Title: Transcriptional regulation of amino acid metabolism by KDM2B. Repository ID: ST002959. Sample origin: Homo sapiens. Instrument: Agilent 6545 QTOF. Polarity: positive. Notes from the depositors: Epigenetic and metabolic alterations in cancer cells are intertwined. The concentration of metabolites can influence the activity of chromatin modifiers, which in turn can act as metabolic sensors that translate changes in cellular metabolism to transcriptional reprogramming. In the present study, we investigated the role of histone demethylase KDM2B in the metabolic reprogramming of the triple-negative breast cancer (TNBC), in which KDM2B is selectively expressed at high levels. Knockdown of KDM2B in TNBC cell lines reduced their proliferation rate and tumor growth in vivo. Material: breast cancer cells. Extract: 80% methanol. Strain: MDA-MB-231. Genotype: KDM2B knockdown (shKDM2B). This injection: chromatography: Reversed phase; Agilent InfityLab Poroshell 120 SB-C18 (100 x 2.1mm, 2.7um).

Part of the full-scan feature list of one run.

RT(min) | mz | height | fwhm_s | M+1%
1.26 | 578.8201 | 2.5e5 | 5 | -
1.26 | 287.9379 | 2.5e5 | 3 | -
1.26 | 543.9484 | 2.4e5 | 3 | -
1.26 | 188.0347 | 2.4e5 | 3 | -
1.26 | 561.0317 | 1.7e5 | 4 | -
1.26 | 451.0690 | 1.6e5 | 3 | -
1.26 | 523.9060 | 1.6e5 | 3 | -
1.27 | 278.8800 | 1.5e6 | 6 | -
1.27 | 420.9873 | 1.1e6 | 4 | -
1.27 | 480.8416 | 9.7e5 | 5 | -
1.27 | 338.9011 | 9.4e5 | 3 | -
1.27 | 600.7999 | 6.3e5 | 4 | -
1.27 | 398.8391 | 5.8e5 | 3 | -
1.27 | 562.9284 | 4.6e5 | 4 | -
1.27 | 244.8955 | 3.2e5 | 5 | -
1.27 | 396.9426 | 2.7e5 | 5 | -
1.27 | 183.0860 | 2.6e5 | 4 | -
1.27 | 160.9196 | 2.6e5 | 5 | -
1.27 | 671.8560 | 2.5e5 | 3 | -
1.28 | 103.0391 | 7.2e5 | 24 | -
1.28 | 112.9998 | 6.2e5 | 5 | -
1.28 | 187.1260 | 4.5e5 | 11 | -
1.28 | 560.7817 | 3.7e5 | 5 | -
1.28 | 271.0529 | 3.4e5 | 4 | -
1.28 | 404.0244 | 3.2e5 | 6 | -
1.28 | 524.8053 | 3.1e5 | 3 | -
1.28 | 442.8207 | 2.6e5 | 6 | -
1.28 | 191.1458 | 2.6e5 | 5 | -
1.28 | 241.9699 | 2.1e5 | 3 | -
1.28 | 299.1166 | 1.8e5 | 7 | -
1.28 | 420.8200 | 1.6e5 | 4 | -
1.29 | 282.1175 | 9.4e5 | 6 | -
1.29 | 336.8380 | 6.6e5 | 7 | -
1.29 | 274.0165 | 5.9e5 | 3 | -
1.29 | 315.1416 | 5.9e5 | 4 | -
1.29 | 229.1288 | 5.1e5 | 3 | -
1.29 | 702.7221 | 1.8e5 | 5 | -
1.29 | 891.9662 | 1.6e5 | 7 | -
1.29 | 405.0084 | 1.5e5 | 5 | -
1.30 | 181.0327 | 5.6e5 | 5 | -
1.30 | 500.7791 | 4.4e5 | 7 | -
1.30 | 389.1785 | 3.9e5 | 3 | -
1.30 | 212.0166 | 3.4e5 | 3 | -
1.30 | 558.7370 | 2.7e5 | 7 | -
1.30 | 292.1017 | 2.1e5 | 4 | -
1.30 | 640.7208 | 2.1e5 | 5 | -
1.30 | 416.7788 | 2.0e5 | 7 | -
1.30 | 377.9694 | 1.8e5 | 3 | -
1.31 | 115.0367 | 1.5e6 | 4 | -
1.31 | 176.0403 | 6.0e5 | 3 | -
1.31 | 235.0917 | 5.7e5 | 5 | -
1.31 | 489.1138 | 4.3e5 | 7 | -
1.31 | 432.7404 | 3.7e5 | 7 | -
1.31 | 518.7192 | 3.6e5 | 4 | -
1.31 | 494.7407 | 3.6e5 | 6 | -
1.31 | 227.0631 | 3.0e5 | 2 | -
1.31 | 246.1328 | 2.9e5 | 7 | -
1.31 | 257.0738 | 2.2e5 | 6 | -
1.31 | 452.0533 | 1.9e5 | 6 | -
1.31 | 315.9694 | 1.8e5 | 5 | -
1.31 | 355.9876 | 1.7e5 | 3 | -
1.31 | 472.6933 | 1.5e5 | 5 | -
1.32 | 332.0940 | 1.1e6 | 7 | 17
1.32 | 374.7813 | 6.6e5 | 8 | -
1.32 | 354.0763 | 5.1e5 | 6 | -
1.32 | 302.0373 | 4.8e5 | 5 | -
1.32 | 511.0954 | 4.1e5 | 5 | 23
1.32 | 454.7223 | 3.8e5 | 6 | -
1.32 | 173.0414 | 3.6e5 | 6 | -
1.32 | 458.7169 | 2.8e5 | 4 | -
1.32 | 447.9879 | 2.7e5 | 5 | -
1.32 | 362.9844 | 2.4e5 | 9 | -
1.32 | 192.9868 | 2.4e5 | 5 | -
1.32 | 388.7110 | 2.4e5 | 5 | -
1.32 | 212.9530 | 1.9e5 | 6 | -
1.32 | 111.0441 | 1.8e5 | 8 | -
1.32 | 574.6806 | 1.8e5 | 3 | -
1.32 | 95.0494 | 1.6e5 | 8 | -
1.32 | 361.9921 | 1.5e5 | 3 | -
1.33 | 337.1593 | 6.9e5 | 5 | -
1.33 | 222.0965 | 6.0e5 | 7 | -
1.33 | 426.0066 | 4.0e5 | 8 | -
1.33 | 196.0729 | 3.9e5 | 6 | -
1.33 | 430.6963 | 3.8e5 | 6 | -
1.33 | 370.7403 | 3.8e5 | 6 | -
1.33 | 172.1521 | 3.3e5 | 9 | -
1.33 | 364.0368 | 2.9e5 | 5 | -
1.33 | 260.0523 | 2.9e5 | 4 | -
1.33 | 134.9963 | 2.6e5 | 5 | -
1.33 | 342.9698 | 2.5e5 | 3 | -
1.33 | 271.0391 | 2.1e5 | 4 | -
1.33 | 428.6982 | 2.0e5 | 5 | -
1.33 | 359.9956 | 1.8e5 | 3 | -
1.33 | 412.0347 | 1.7e5 | 5 | -
1.33 | 207.0582 | 1.6e5 | 5 | -
1.34 | 223.0120 | 1.0e6 | 4 | -
1.34 | 141.0656 | 8.7e5 | 5 | -
1.34 | 793.9928 | 5.2e5 | 6 | 22
1.34 | 298.1009 | 4.3e5 | 3 | -
1.34 | 280.9704 | 3.2e5 | 4 | -
1.34 | 98.0603 | 2.7e5 | 8 | -
1.34 | 611.0258 | 2.5e5 | 7 | -
1.34 | 253.9692 | 2.5e5 | 3 | -
1.34 | 217.9924 | 2.4e5 | 4 | -
1.34 | 441.2963 | 1.9e5 | 7 | -
1.34 | 514.6779 | 1.8e5 | 5 | -
1.36 | 276.1184 | 1.2e6 | 5 | -
1.36 | 150.1121 | 1.0e6 | 3 | -
1.36 | 163.0597 | 8.7e5 | 30 | -
1.36 | 167.0312 | 5.5e5 | 7 | -
1.36 | 209.0584 | 5.1e5 | 4 | -
1.36 | 148.9350 | 4.8e5 | 6 | -
1.36 | 264.8518 | 3.4e5 | 4 | -
1.36 | 449.0757 | 3.1e5 | 5 | -
1.36 | 750.0297 | 2.6e5 | 8 | -
1.36 | 241.0787 | 2.3e5 | 4 | -
1.36 | 470.9536 | 2.2e5 | 5 | -
1.36 | 851.9494 | 2.0e5 | 5 | -
1.36 | 320.0819 | 1.9e5 | 4 | -
1.36 | 471.0577 | 1.8e5 | 3 | -
1.36 | 290.8755 | 1.6e5 | 4 | -
1.36 | 324.8072 | 1.5e5 | 6 | -
1.37 | 216.9223 | 9.7e5 | 5 | -
1.37 | 427.0949 | 9.3e5 | 5 | -
1.37 | 731.9908 | 8.1e5 | 5 | 22
1.37 | 772.0104 | 5.4e5 | 7 | 24
1.37 | 193.1306 | 4.4e5 | 4 | -
1.37 | 285.0685 | 4.3e5 | 5 | -
1.37 | 186.0733 | 4.1e5 | 13 | -
1.37 | 448.9720 | 4.0e5 | 14 | -
1.37 | 119.0187 | 3.8e5 | 4 | -
1.37 | 351.0684 | 3.7e5 | 5 | -
1.37 | 266.8488 | 3.5e5 | 4 | -
1.37 | 132.9579 | 3.4e5 | 5 | -
1.37 | 393.0522 | 3.3e5 | 4 | -
1.37 | 789.9498 | 3.2e5 | 5 | -
1.37 | 105.0034 | 2.3e5 | 10 | -
1.37 | 791.9475 | 2.2e5 | 5 | -
1.37 | 690.0079 | 1.9e5 | 5 | -
1.37 | 455.0536 | 1.7e5 | 4 | -
1.37 | 384.9662 | 1.6e5 | 7 | -
1.37 | 633.0075 | 1.4e5 | 6 | -
1.38 | 263.0865 | 1.1e6 | 4 | -
1.38 | 330.1389 | 1.1e6 | 4 | 15
1.38 | 163.9763 | 8.4e5 | 6 | -
1.38 | 172.0034 | 4.5e5 | 5 | -
1.38 | 226.9509 | 4.3e5 | 4 | -
1.38 | 218.9194 | 4.0e5 | 4 | -
1.38 | 181.9868 | 2.7e5 | 7 | -
1.38 | 668.0244 | 2.3e5 | 8 | -
1.38 | 663.0418 | 2.2e5 | 3 | 40
1.38 | 295.1016 | 1.9e5 | 5 | -
1.38 | 307.0509 | 1.6e5 | 3 | -
1.39 | 406.1313 | 1.5e6 | 4 | 14
1.39 | 189.0729 | 6.6e5 | 4 | -
1.39 | 384.1487 | 3.5e5 | 4 | -
1.39 | 190.1184 | 2.9e5 | 4 | -
1.39 | 136.9529 | 2.0e5 | 18 | -
1.39 | 167.9712 | 1.5e5 | 4 | -
1.40 | 608.0889 | 1.2e6 | 7 | 19
1.40 | 179.1280 | 1.2e6 | 3 | 15
1.40 | 246.0900 | 1.1e6 | 3 | -
1.40 | 365.1045 | 8.1e5 | 4 | 14
1.40 | 357.2488 | 7.7e5 | 5 | 18
1.40 | 730.2372 | 3.8e5 | 4 | 31
1.40 | 625.1139 | 3.4e5 | 9 | -
1.40 | 573.0179 | 2.9e5 | 2 | -
1.40 | 527.1579 | 2.8e5 | 4 | -
1.40 | 553.9376 | 2.7e5 | 4 | -
1.40 | 609.8985 | 2.3e5 | 2 | -
1.40 | 360.1492 | 1.7e5 | 4 | -
1.41 | 549.9718 | 1.0e6 | 3 | 15
1.41 | 877.0476 | 9.4e5 | 3 | 24
1.41 | 238.0375 | 9.3e5 | 3 | -
1.41 | 242.0765 | 9.2e5 | 3 | -
1.41 | 569.9767 | 8.5e5 | 5 | -
1.41 | 591.9591 | 7.4e5 | 5 | -
1.41 | 172.1204 | 7.3e5 | 3 | 21
1.41 | 249.1071 | 6.8e5 | 5 | -
1.41 | 855.0642 | 6.6e5 | 3 | 28
1.41 | 547.9958 | 6.0e5 | 4 | -
1.41 | 899.0273 | 5.7e5 | 3 | 30
1.41 | 368.0216 | 5.5e5 | 3 | -
1.41 | 546.2021 | 5.1e5 | 4 | 22
1.41 | 343.2334 | 5.0e5 | 4 | 17
1.41 | 314.0841 | 4.4e5 | 3 | -
1.41 | 473.1194 | 4.3e5 | 3 | -
1.41 | 613.9409 | 4.2e5 | 4 | -
1.41 | 299.0839 | 4.2e5 | 5 | -
1.41 | 320.1081 | 4.0e5 | 3 | -
1.41 | 264.1367 | 3.6e5 | 3 | -
1.41 | 599.9475 | 3.4e5 | 3 | -
1.41 | 286.1041 | 3.3e5 | 3 | -
1.41 | 571.9518 | 2.9e5 | 3 | -
1.41 | 562.0261 | 2.9e5 | 4 | -
1.41 | 594.9919 | 2.7e5 | 3 | -
1.41 | 350.1188 | 1.9e5 | 3 | -
1.41 | 516.0093 | 1.8e5 | 3 | -
1.41 | 254.6065 | 1.7e5 | 3 | -
1.41 | 566.9970 | 1.5e5 | 3 | -
